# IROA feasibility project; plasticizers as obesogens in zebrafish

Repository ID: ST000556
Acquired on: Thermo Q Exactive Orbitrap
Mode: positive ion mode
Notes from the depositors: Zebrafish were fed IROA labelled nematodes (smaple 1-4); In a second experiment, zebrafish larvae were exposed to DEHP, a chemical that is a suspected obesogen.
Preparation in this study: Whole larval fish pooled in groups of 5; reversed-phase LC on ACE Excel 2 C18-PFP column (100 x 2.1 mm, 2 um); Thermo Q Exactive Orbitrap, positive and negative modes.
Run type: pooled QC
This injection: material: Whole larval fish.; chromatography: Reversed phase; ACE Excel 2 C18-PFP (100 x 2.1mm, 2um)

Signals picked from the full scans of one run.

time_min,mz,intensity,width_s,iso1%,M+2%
0.07,131.533,4.8e5,1,-,-
0.07,224.011,4.8e5,1,-,-
0.07,117.139,4.1e5,1,-,-
0.07,137.988,4.1e5,1,-,-
0.07,174.953,3.7e5,1,-,-
0.07,98.512,2.0e8,1,-,-
0.07,182.985,4.8e7,1,-,-
0.07,141.959,3.5e7,1,2,3
0.07,98.014,2.4e7,1,-,-
0.07,99.512,1.7e7,1,-,-
0.07,113.963,1.5e7,1,2,3
0.07,97.515,1.3e7,1,-,-
0.07,102.034,1.1e7,1,-,-
0.07,100.510,6.4e6,1,-,-
0.07,154.990,5.8e6,1,2,1
0.07,140.961,5.0e6,1,-,-
0.07,181.988,4.9e6,1,-,-
0.07,81.521,4.8e6,1,-,-
0.07,184.985,4.4e6,1,5,35
0.07,159.969,3.9e6,1,2,-
0.07,167.012,3.0e6,1,5,-
0.07,112.967,2.2e6,1,-,-
0.07,139.963,2.1e6,1,-,-
0.07,148.474,1.7e6,1,-,-
0.07,77.500,1.1e6,1,-,-
0.07,100.014,1.0e6,1,-,-
0.07,100.011,1.0e6,1,-,-
0.07,91.027,9.9e5,3,-,-
0.07,139.988,7.7e5,1,-,-
0.07,101.509,7.5e5,1,-,-
0.07,131.974,7.2e5,1,-,-
0.07,136.966,6.7e5,1,-,-
0.07,271.916,5.6e5,1,-,-
0.07,105.520,5.6e5,1,-,-
0.07,92.522,5.5e5,1,-,-
0.07,78.999,5.4e5,1,-,-
0.07,94.045,5.3e5,1,-,-
0.07,84.960,5.2e5,1,-,-
0.07,142.977,4.8e5,1,-,-
0.07,127.961,4.8e5,1,-,-
0.07,100.932,4.7e5,1,-,-
0.07,147.976,4.7e5,1,-,-
0.07,145.954,4.2e5,1,-,-
0.07,152.995,4.2e5,1,-,-
0.07,107.517,4.0e5,1,-,-
0.07,305.898,3.7e5,1,-,-
0.07,157.479,3.6e5,1,-,-
0.07,158.972,3.5e5,2,-,-
0.07,153.993,3.4e5,1,-,-
0.07,108.518,5.6e5,1,-,-
0.07,162.998,5.5e5,31,-,-
0.08,158.961,2.3e6,9,-,-
0.08,130.966,1.9e6,2,-,-
0.08,199.987,4.6e5,4,-,-
0.08,119.013,3.5e5,2,-,-
0.08,171.992,1.8e6,3,4,3
0.08,90.055,4.7e5,27,-,-
0.10,148.977,6.7e5,14,-,-
0.17,176.972,3.8e5,18,-,-
0.56,176.013,7.3e5,2,4,-
0.56,139.982,6.4e5,29,-,-
0.56,120.023,5.2e6,3,2,1
0.56,148.019,2.0e6,2,4,1
0.56,125.002,4.1e5,2,-,-
0.56,97.008,3.4e5,3,-,-
0.57,158.002,5.2e6,3,4,1
0.57,130.008,4.6e6,3,3,1
0.57,143.040,1.7e6,3,5,-
0.57,106.992,6.0e5,3,-,-
0.57,102.013,1.1e6,3,3,-
0.58,81.521,2.9e6,2,-,-
0.58,82.537,2.1e6,2,1,-
0.58,102.989,4.0e5,2,-,-
0.58,79.520,3.5e5,3,-,-
0.59,90.526,3.2e7,3,0,2
0.59,125.986,1.4e7,2,11,-
0.59,109.979,9.4e6,2,-,-
0.59,79.018,7.5e6,3,1,3
0.59,143.997,4.0e6,3,3,1
0.59,130.492,3.0e6,2,-,-
0.59,70.012,2.9e6,3,-,-
0.59,128.019,2.8e6,2,-,-
0.59,107.476,2.7e6,2,-,-
0.59,84.960,2.2e6,3,-,-
0.59,91.027,2.2e6,3,-,-
0.59,110.009,2.1e6,2,13,12
0.59,122.019,1.8e6,3,3,-
0.59,151.035,1.7e6,2,12,14
0.59,167.012,1.6e6,2,6,-
0.59,149.953,1.6e6,2,4,58
0.59,117.484,1.5e6,2,-,-
0.59,109.479,1.3e6,2,-,-
0.59,145.035,1.0e6,3,4,-
0.59,190.979,8.8e5,2,5,58
0.59,108.479,8.2e5,2,-,-
0.59,132.004,8.1e5,2,2,-
0.59,150.014,7.5e5,3,-,-
0.59,102.970,7.0e5,3,-,-
0.59,116.984,5.9e5,2,-,-
0.59,128.491,5.3e5,3,-,-
